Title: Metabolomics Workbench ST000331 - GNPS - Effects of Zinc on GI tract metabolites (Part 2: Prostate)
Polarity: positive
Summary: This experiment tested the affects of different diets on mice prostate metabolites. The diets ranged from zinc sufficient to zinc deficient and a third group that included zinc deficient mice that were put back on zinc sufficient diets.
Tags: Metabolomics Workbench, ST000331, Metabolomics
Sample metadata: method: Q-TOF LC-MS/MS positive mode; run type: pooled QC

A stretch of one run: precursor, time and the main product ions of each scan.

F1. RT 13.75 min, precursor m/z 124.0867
44.0100 409
54.0477 339
62.0535 84
83.0618 999
83.0968 96

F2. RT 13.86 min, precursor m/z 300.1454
90.9661 404
90.9932 76
93.0559 107
106.0629 529
241.1224 260
270.8704 66
279.1194 86
280.9386 159
282.1256 999
282.1910 98
282.2472 79
282.3024 112

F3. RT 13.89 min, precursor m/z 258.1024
55.0600 225
58.0674 855
67.0385 999
77.0407 769
77.0687 143
93.0585 313
106.0625 283
106.1311 177
133.0166 260
184.1499 130
221.2655 118
227.7467 142

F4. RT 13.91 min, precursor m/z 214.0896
65.0414 179
67.0449 197
93.0541 168
97.9277 88
103.0273 239
106.0671 999
118.1240 96
119.0744 192
126.0602 106
139.8592 79
159.0380 87
165.8363 84
176.0485 149
186.0482 141
186.0802 193
192.1629 105
214.0883 171

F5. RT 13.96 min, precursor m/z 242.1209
41.9088 45
43.0657 45
78.0411 114
79.0578 180
92.0447 69
93.0669 46
98.9822 46
106.0646 999
116.0079 63
127.8280 43
132.0504 72
134.0293 46
135.0098 48
150.0450 68
175.1275 50
178.0743 56
180.0572 45
219.8072 45
222.1842 161
224.1721 45

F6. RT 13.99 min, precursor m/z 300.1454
43.0180 137
82.0171 60
96.9414 46
106.0625 999
106.1109 99
109.0120 63
115.0965 410
115.1249 135
115.1497 60
138.1057 51
208.0624 100
221.8904 61
230.8524 55
252.0977 81
258.2211 45
